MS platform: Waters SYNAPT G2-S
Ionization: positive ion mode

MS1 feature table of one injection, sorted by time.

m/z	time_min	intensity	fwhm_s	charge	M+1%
330.8131	2.63	2.0e2	36	-	-
262.8615	2.71	1.0e3	84	-	-
134.9432	2.71	7.1e2	35	-	-
295.8707	2.71	6.7e2	112	-	-
234.8667	2.71	6.5e2	71	-	-
399.8064	2.71	5.0e2	23	-	-
362.9224	2.71	4.6e2	96	-	-
252.8749	2.71	3.8e2	112	-	-
216.9408	2.71	3.8e2	76	-	-
386.8012	2.71	3.5e2	76	-	-
425.8287	2.71	3.5e2	21	-	-
353.8294	2.71	3.0e2	25	-	-
320.8609	2.71	3.0e2	20	-	-
177.1267	2.71	2.8e2	64	-	-
200.9288	2.71	2.5e2	44	-	-
263.8866	2.71	2.5e2	21	-	-
178.9100	2.71	2.4e2	33	-	-
345.8189	2.71	1.6e2	25	-	-
179.9145	2.76	7.8e2	84	-	-
166.9589	2.76	6.0e2	84	-	-
192.9314	2.76	5.1e2	68	-	-
401.8044	2.76	4.6e2	44	-	-
336.8633	2.76	4.4e2	156	-	-
430.9108	2.76	3.8e2	23	-	-
152.9800	2.76	3.7e2	89	-	-
379.7901	2.76	3.5e2	76	-	-
407.7905	2.76	3.4e2	36	-	-
209.9392	2.76	3.1e2	25	-	-
196.9130	2.76	3.0e2	79	-	-
225.9107	2.76	2.8e2	48	-	-
339.7997	2.76	2.5e2	56	-	-
170.9292	2.76	2.4e2	87	-	-
149.9275	2.76	2.4e2	44	-	-
251.9077	2.76	2.3e2	44	-	-
418.7790	2.76	2.3e2	36	-	-
155.9743	2.76	2.2e2	76	-	-
258.8900	2.84	6.2e2	53	-	-
172.8621	2.84	4.3e2	179	-	-
377.8509	2.84	3.9e2	128	-	-
395.7959	2.84	3.4e2	48	-	-
174.9372	2.84	3.2e2	124	-	-
489.7373	2.84	2.8e2	36	-	-
169.9335	2.84	2.7e2	84	-	-
411.7525	2.84	2.5e2	51	-	-
381.8191	2.84	2.2e2	40	-	-
199.1797	2.90	8.6e2	23	-	-
286.9214	2.90	5.4e2	48	-	-
419.7830	2.90	3.4e2	40	-	-
270.9141	2.90	2.9e2	36	-	-
132.9036	2.90	2.4e2	81	-	-
400.8112	2.90	2.4e2	40	-	-
439.7983	2.90	2.2e2	20	-	-
312.8371	2.90	2.0e2	33	-	-
370.0509	2.90	1.9e2	49	-	-
385.8415	2.96	1.1e3	236	-	-
453.7835	2.96	3.6e2	33	-	-
206.9010	2.96	3.4e2	120	-	-
484.7652	2.96	2.7e2	48	-	-
280.9095	2.96	2.5e2	69	-	-
270.9768	2.96	2.5e2	44	-	-
509.7443	2.96	2.2e2	28	-	-
329.8478	3.03	7.6e2	41	-	-
328.8774	3.03	5.0e2	87	-	-
310.8685	3.03	4.5e2	104	-	-
135.0443	3.03	3.5e2	89	-	-
235.8734	3.03	3.4e2	20	-	-
193.9185	3.03	3.2e2	31	-	-
137.0460	3.03	2.7e2	64	-	-
183.0953	3.03	2.4e2	89	-	-
276.8945	3.03	2.3e2	20	-	-
398.8337	3.03	2.2e2	28	-	-
347.8507	3.09	8.1e2	188	-	-
135.0030	3.09	6.8e2	124	-	-
132.0475	3.09	6.3e2	71	-	-
345.8521	3.09	5.8e2	40	-	-
219.9333	3.09	2.3e2	53	-	-
397.8305	3.09	2.1e2	40	-	-
178.1227	3.17	5.5e2	56	-	-
245.8981	3.17	4.4e2	51	-	-
314.8451	3.17	3.8e2	92	-	-
210.1134	3.17	3.6e2	25	-	-
389.8143	3.17	3.6e2	117	-	-
357.8084	3.17	3.3e2	208	-	-
189.0717	3.17	2.1e2	31	-	-
362.8186	3.17	2.0e2	41	-	-
280.8658	3.23	5.8e2	31	-	-
213.8890	3.23	5.2e2	221	-	-
399.7947	3.23	5.0e2	64	-	-
210.9908	3.23	3.8e2	35	-	-
336.8591	3.23	3.6e2	40	-	-
248.8803	3.23	3.2e2	96	-	-
311.8326	3.23	3.0e2	36	-	-
363.8224	3.23	3.0e2	56	-	-
305.8646	3.23	3.0e2	49	-	-
242.9243	3.23	2.8e2	87	-	-
131.9299	3.23	2.2e2	25	-	-
356.8025	3.23	2.0e2	36	-	-
250.9011	3.31	1.4e3	40	-	-
348.0726	3.31	6.6e2	56	-	-
269.9124	3.31	6.5e2	79	-	-
